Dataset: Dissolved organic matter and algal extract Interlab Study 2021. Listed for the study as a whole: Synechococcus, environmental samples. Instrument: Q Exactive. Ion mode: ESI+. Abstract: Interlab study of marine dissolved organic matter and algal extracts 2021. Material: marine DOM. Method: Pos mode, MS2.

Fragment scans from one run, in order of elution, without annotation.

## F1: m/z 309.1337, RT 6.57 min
# M/Z|RelativeIntensity
107.0859|45
119.0859|55
121.0653|49
123.0808|47
133.1013|51
145.1012|43
147.0805|46
159.1165|42
161.0963|58
175.0753|43
189.0911|70
203.1071|80
217.1224|63
231.1010|74
263.1272|53
277.0824|45
291.1235|52
309.1371|100

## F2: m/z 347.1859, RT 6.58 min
# M/Z|RelativeIntensity
83.0500|40
158.1176|100
159.1179|43
171.1164|43
176.1283|85
185.0964|40
199.1122|48
213.1271|50
227.1070|56
241.1227|59
255.1378|49
269.1176|42
283.1333|44
287.1290|56
301.1443|70
329.1387|54
329.1754|41
347.1891|91

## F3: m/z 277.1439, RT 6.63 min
# M/Z|RelativeIntensity
119.0861|28
143.0858|27
145.1014|32
157.1015|41
161.0962|33
171.1171|37
173.0965|28
175.0757|30
175.1122|25
189.0909|41
189.1274|28
203.1066|41
217.0855|50
217.1219|55
231.1148|25
231.1353|50
259.1330|39
277.1447|100

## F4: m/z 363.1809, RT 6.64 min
# M/Z|RelativeIntensity
107.0862|61
145.1015|62
157.1016|69
187.1125|59
211.1130|58
215.1070|79
229.1220|73
239.1062|72
257.1163|100
259.1340|58
285.1136|80
285.1443|85
299.1289|63
299.1654|60
303.1250|88
317.1395|82
317.1757|80
345.1687|93

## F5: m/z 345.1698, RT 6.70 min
# M/Z|RelativeIntensity
81.0707|19
93.0709|19
95.0863|19
107.0861|20
121.0656|19
157.1012|22
211.1126|24
215.1069|20
239.1073|25
239.1437|20
253.1238|19
271.1335|19
285.1130|22
285.1491|28
299.1284|23
299.1651|32
327.1601|32
345.1743|100

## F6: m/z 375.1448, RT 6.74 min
# M/Z|RelativeIntensity
93.0705|45
107.0863|39
109.0652|58
123.0805|42
173.0961|42
227.1069|44
241.1236|42
255.1399|43
269.1194|58
269.1508|50
283.1343|47
297.1501|46
315.1292|52
315.1575|54
329.1395|45
329.1761|59
357.1725|54
375.1404|100

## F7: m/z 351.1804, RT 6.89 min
# M/Z|RelativeIntensity
157.1012|61
161.0961|49
171.1172|52
185.0963|56
187.1118|63
203.1067|49
213.0912|56
217.1211|51
227.1056|53
231.1009|63
245.0916|100
245.1178|79
273.1122|63
291.1248|67
305.1390|64
319.1215|72
333.1339|63
333.1685|57

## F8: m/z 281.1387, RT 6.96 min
# M/Z|RelativeIntensity
105.0704|50
107.0861|53
109.0653|52
111.0446|84
119.0858|52
133.1012|56
147.0805|54
161.0963|65
175.0756|53
175.1120|77
189.0913|59
203.1066|100
207.1015|51
221.1152|84
235.1317|66
249.1116|51
263.1277|66
281.1405|93

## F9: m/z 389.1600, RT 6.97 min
# M/Z|RelativeIntensity
93.0706|40
95.0862|36
99.0445|36
105.0702|37
107.0860|62
109.0653|37
119.0858|49
145.1012|39
157.1013|35
241.1233|43
255.1380|38
269.1173|45
283.1336|40
311.1273|46
329.1390|59
343.1546|44
371.1461|50
389.1571|100

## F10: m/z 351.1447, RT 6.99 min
# M/Z|RelativeIntensity
145.1017|47
171.1164|49
185.0961|47
187.1119|53
189.0907|50
199.1117|49
203.1068|56
213.0908|51
217.1218|50
231.1013|71
245.1145|68
273.1129|83
287.1641|51
291.1247|87
319.1195|52
333.1333|58
333.1701|79
351.1409|100

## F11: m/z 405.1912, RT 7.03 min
# M/Z|RelativeIntensity
109.0652|74
119.0859|87
147.0806|66
157.1011|87
171.1171|67
239.1077|71
241.1225|70
267.1391|72
299.1277|81
313.1434|77
327.1232|90
327.1596|69
341.1746|72
345.1317|84
345.1710|77
359.1864|70
373.1259|72
387.1840|100

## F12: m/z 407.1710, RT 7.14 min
# M/Z|RelativeIntensity
95.0860|39
105.0703|47
107.0858|47
109.0652|39
145.1013|37
215.1065|40
227.1074|44
241.1217|47
269.1171|40
283.1330|41
301.1438|51
315.1591|36
329.1383|57
343.1546|39
347.1503|41
389.1577|69
390.2221|86
407.1673|100

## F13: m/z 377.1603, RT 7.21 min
# M/Z|RelativeIntensity
107.0862|32
121.0651|29
157.1013|31
173.0960|29
183.1168|33
211.1125|33
215.1074|38
229.1220|34
243.1382|33
257.1169|37
271.1331|50
299.1285|46
317.1393|48
331.1542|45
345.1347|31
359.1465|47
359.1909|31
377.1576|100

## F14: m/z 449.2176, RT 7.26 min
# M/Z|RelativeIntensity
81.0707|83
83.0499|91
93.0706|85
95.0497|97
95.0862|84
97.0654|70
99.0446|68
105.0705|88
107.0861|94
109.0653|100
119.0858|88
123.0807|80
133.1017|74
135.0806|76
145.1013|73
288.2899|90
297.1488|75
311.1282|92

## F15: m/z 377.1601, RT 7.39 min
# M/Z|RelativeIntensity
109.0654|36
119.0860|40
157.1010|48
197.0961|42
211.1123|45
213.1264|37
229.1224|38
243.1380|46
253.1225|42
257.1172|51
271.1332|44
299.1283|55
299.1648|41
313.1439|45
317.1396|49
331.1541|40
359.1482|64
377.1576|100

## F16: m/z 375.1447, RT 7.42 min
# M/Z|RelativeIntensity
95.0498|58
119.0858|70
135.0806|61
157.1016|65
183.1172|59
195.1172|64
211.1125|59
227.1072|60
241.1228|87
255.1394|61
269.1177|61
269.1523|85
297.1132|66
297.1490|82
315.1229|68
315.1594|100
329.1748|89
357.1717|83

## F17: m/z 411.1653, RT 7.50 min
# M/Z|RelativeIntensity
109.0659|68
119.0856|77
121.1018|66
123.0809|72
161.0962|74
173.0960|69
187.1122|70
227.1073|77
231.1011|100
245.1169|87
258.1855|73
269.1186|66
273.1137|68
301.1086|68
301.1454|66
319.1183|68
333.1348|76
361.1269|73

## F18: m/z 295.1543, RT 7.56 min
# M/Z|RelativeIntensity
105.0702|50
119.0858|63
123.0806|54
133.1015|52
147.0806|50
161.0962|53
175.0754|76
175.1118|63
189.0907|61
189.1273|57
203.1066|61
217.0867|52
217.1222|96
231.1379|51
235.0952|59
235.1311|67
277.1442|60
295.1556|100

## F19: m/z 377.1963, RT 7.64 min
# M/Z|RelativeIntensity
81.0707|53
109.0656|53
119.0861|57
171.1167|53
173.0959|55
211.1121|61
229.1232|67
239.1075|59
243.1382|56
257.1168|67
271.1331|99
285.1490|54
299.1279|71
313.1435|55
317.1389|100
331.1542|62
359.1532|65
359.1853|79

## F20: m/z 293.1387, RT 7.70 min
# M/Z|RelativeIntensity
119.0860|40
145.1013|50
159.1169|49
173.0963|65
177.0910|37
187.0754|42
187.1119|69
191.1070|39
201.0913|42
205.1225|41
215.1069|51
219.1013|41
233.0804|38
233.1169|83
247.1324|54
275.1291|44
275.1645|52
293.1394|100

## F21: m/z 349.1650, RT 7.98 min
# M/Z|RelativeIntensity
81.0707|42
107.0862|34
119.0857|35
159.1169|33
211.1122|31
215.1063|33
229.1217|51
243.1377|49
257.1177|31
257.1534|31
271.1332|56
285.1485|41
289.1441|53
303.1591|46
317.1392|33
331.1540|52
331.1899|35
349.1654|100

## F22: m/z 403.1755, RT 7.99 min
# M/Z|RelativeIntensity
81.0707|30
83.0499|34
95.0498|31
95.0861|30
105.0702|33
107.0859|33
109.0652|35
121.1016|29
123.0807|32
135.0804|31
241.1229|31
265.1219|29
297.1489|29
325.1424|31
343.1545|41
357.1709|33
385.1612|29
403.1729|100

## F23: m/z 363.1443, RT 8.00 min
# M/Z|RelativeIntensity
123.0807|48
145.1012|49
187.1117|54
215.1066|56
229.1229|63
243.1013|54
243.1384|56
257.1176|53
257.1539|63
285.1135|54
285.1488|92
299.1647|60
303.1237|59
303.1599|82
317.1748|59
327.1585|54
345.1705|100
363.1426|100

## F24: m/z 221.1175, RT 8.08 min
# M/Z|RelativeIntensity
93.0705|14
95.0497|16
105.0704|22
107.0861|14
119.0858|28
121.0651|15
133.1013|34
147.0805|23
147.1168|20
149.0598|100
161.0598|24
161.0961|49
161.1325|18
175.1119|32
179.1067|24
193.1219|24
203.1066|35
221.1160|96

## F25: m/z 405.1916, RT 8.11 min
# M/Z|RelativeIntensity
93.0705|43
105.0701|40
107.0860|38
109.0650|37
119.0858|46
135.0803|35
143.0853|36
151.0753|37
175.0756|36
285.1489|41
299.1281|40
313.1437|39
327.1587|49
345.1661|37
359.1854|38
369.1699|43
387.1823|64
405.1969|100

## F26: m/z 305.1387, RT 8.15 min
# M/Z|RelativeIntensity
107.0860|34
157.1013|43
171.1167|45
177.0910|36
185.0961|45
185.1321|41
199.1125|40
203.1067|41
217.1223|38
227.1071|42
231.1015|34
245.1167|68
245.1539|52
259.1341|39
259.1694|48
287.1291|40
287.1654|60
305.1398|100

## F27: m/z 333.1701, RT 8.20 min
# M/Z|RelativeIntensity
107.0861|31
119.0858|36
157.1013|32
171.1167|35
185.1323|29
213.0916|30
213.1279|40
227.1073|31
227.1430|34
241.1228|28
255.1385|40
259.1331|28
269.1536|35
273.1127|30
273.1487|48
287.1643|53
315.1588|65
333.1700|100

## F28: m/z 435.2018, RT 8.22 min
# M/Z|RelativeIntensity
81.0708|45
87.0449|45
93.0705|43
97.0655|36
99.0449|34
104.1077|50
105.0705|45
107.0860|48
109.0652|48
119.0858|37
121.1017|45
123.0807|43
135.0806|38
173.0964|36
288.2899|100
325.1436|34
357.1715|34
417.1907|34

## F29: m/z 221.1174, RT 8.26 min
# M/Z|RelativeIntensity
83.0499|18
85.0292|26
105.0704|20
119.0859|26
123.0807|28
133.1013|32
137.0961|20
147.0805|16
147.1170|22
161.0599|20
161.0961|100
163.0755|17
165.0548|27
175.1119|45
179.1067|27
193.1224|32
203.1066|64
221.1151|93

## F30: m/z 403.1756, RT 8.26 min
# M/Z|RelativeIntensity
81.0707|32
93.0706|39
95.0861|38
105.0703|37
107.0861|41
109.0654|42
119.0858|36
121.1015|32
123.0808|36
135.0807|33
157.1014|36
161.0954|35
241.1235|35
269.1538|32
325.1425|35
343.1549|37
385.1617|40
403.1726|100
